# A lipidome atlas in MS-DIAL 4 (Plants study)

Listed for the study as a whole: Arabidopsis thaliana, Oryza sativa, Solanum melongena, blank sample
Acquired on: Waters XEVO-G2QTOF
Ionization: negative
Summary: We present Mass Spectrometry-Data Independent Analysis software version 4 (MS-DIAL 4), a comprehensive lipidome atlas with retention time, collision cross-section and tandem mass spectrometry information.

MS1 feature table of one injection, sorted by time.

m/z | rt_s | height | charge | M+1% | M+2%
988.487 | 310 | 2.6e2 | - | - | -
1085.509 | 311 | 5.4e2 | - | - | -
962.509 | 311 | 3.9e2 | - | - | -
142.883 | 311 | 3.2e2 | - | - | -
784.594 | 312 | 7.7e2 | - | - | -
1083.491 | 312 | 7.6e2 | - | - | -
884.644 | 312 | 6.1e2 | 1 | 64 | -
1013.558 | 312 | 3.6e2 | - | - | -
137.010 | 312 | 3.3e2 | - | - | -
1008.520 | 312 | 4.8e2 | - | - | -
691.566 | 312 | 3.7e2 | - | - | -
750.583 | 312 | 3.4e2 | - | - | -
1009.564 | 312 | 3.2e2 | - | - | -
219.844 | 313 | 6.7e2 | - | - | -
257.820 | 313 | 6.0e2 | - | - | -
1004.563 | 313 | 5.4e2 | - | - | -
255.821 | 313 | 4.6e2 | - | - | -
123.057 | 313 | 4.3e2 | - | - | -
1018.562 | 313 | 2.4e2 | - | - | -
195.810 | 315 | 7.2e2 | - | - | -
931.500 | 315 | 6.8e2 | - | - | -
197.809 | 315 | 5.1e2 | - | - | -
1009.467 | 315 | 4.2e2 | - | - | -
1031.554 | 315 | 3.9e2 | - | - | -
993.555 | 315 | 3.6e2 | - | - | -
1027.435 | 315 | 3.3e2 | 1 | 101 | -
1041.569 | 315 | 3.0e2 | - | - | -
796.588 | 316 | 7.4e2 | - | - | -
941.736 | 316 | 6.5e2 | - | - | -
992.509 | 316 | 6.2e2 | - | - | -
1083.394 | 317 | 6.0e2 | - | - | -
985.541 | 317 | 3.4e2 | - | - | -
1026.530 | 317 | 2.6e2 | - | - | -
1096.466 | 319 | 6.1e2 | - | - | -
134.896 | 319 | 5.7e2 | - | - | -
1056.534 | 319 | 3.4e2 | - | - | -
995.550 | 320 | 7.0e2 | - | - | -
1074.590 | 320 | 6.0e2 | 1 | 60 | -
1049.533 | 320 | 5.3e2 | - | - | -
1060.589 | 320 | 3.5e2 | 1 | 89 | -
1020.550 | 320 | 3.1e2 | - | - | -
1003.554 | 322 | 7.3e2 | - | - | -
995.567 | 322 | 6.9e2 | - | - | -
1045.708 | 323 | 6.7e2 | - | - | -
955.646 | 323 | 3.9e2 | - | - | -
485.288 | 323 | 2.9e2 | - | - | -
1011.567 | 323 | 2.8e2 | - | - | -
729.593 | 324 | 6.2e2 | - | - | -
695.470 | 324 | 5.4e2 | - | - | -
990.515 | 324 | 4.7e2 | - | - | -
816.571 | 324 | 4.1e2 | - | - | -
670.451 | 324 | 2.6e2 | - | - | -
853.624 | 325 | 7.3e2 | - | - | -
691.586 | 325 | 6.2e2 | - | - | -
1051.708 | 325 | 4.2e2 | 1 | 94 | -
773.586 | 325 | 3.4e2 | - | - | -
654.606 | 325 | 3.1e2 | - | - | -
692.582 | 325 | 7.4e2 | 1 | 51 | -
854.615 | 325 | 4.6e2 | - | - | -
136.051 | 325 | 4.3e2 | - | - | -
752.596 | 325 | 4.3e2 | - | - | -
857.605 | 325 | 3.5e2 | - | - | -
1011.588 | 325 | 3.0e2 | 1 | 72 | -
110.040 | 325 | 2.7e2 | - | - | -
884.658 | 325 | 2.5e2 | - | - | -
123.058 | 326 | 3.7e2 | - | - | -
156.983 | 326 | 3.2e2 | - | - | -
695.465 | 326 | 7.4e2 | 1 | 46 | -
868.615 | 326 | 4.7e2 | - | - | -
738.636 | 326 | 4.0e2 | - | - | -
639.519 | 326 | 3.2e2 | - | - | -
697.485 | 326 | 3.1e2 | - | - | -
809.616 | 326 | 3.0e2 | - | - | -
137.010 | 326 | 3.0e2 | - | - | -
843.609 | 326 | 7.6e2 | - | - | -
869.617 | 326 | 7.0e2 | - | - | -
989.508 | 326 | 4.6e2 | - | - | -
669.460 | 327 | 5.8e2 | - | - | -
654.596 | 327 | 5.5e2 | - | - | -
148.053 | 327 | 4.3e2 | - | - | -
197.807 | 327 | 2.9e2 | - | - | -
940.676 | 327 | 5.0e2 | - | - | -
159.980 | 327 | 4.8e2 | - | - | -
816.586 | 327 | 4.8e2 | - | - | -
697.470 | 327 | 3.8e2 | - | - | -
898.662 | 327 | 3.7e2 | - | - | -
742.627 | 327 | 3.4e2 | - | - | -
865.646 | 327 | 2.6e2 | - | - | -
981.553 | 327 | 5.0e2 | - | - | -
672.467 | 327 | 3.9e2 | - | - | -
952.528 | 327 | 3.8e2 | - | - | -
954.669 | 327 | 3.4e2 | - | - | -
130.045 | 327 | 2.7e2 | - | - | -
102.934 | 327 | 2.4e2 | - | - | -
810.609 | 328 | 5.5e2 | - | - | -
159.974 | 328 | 5.1e2 | - | - | -
150.069 | 328 | 3.6e2 | - | - | -
914.692 | 328 | 3.6e2 | - | - | -
721.629 | 328 | 3.4e2 | - | - | -
144.925 | 328 | 5.4e2 | - | - | -
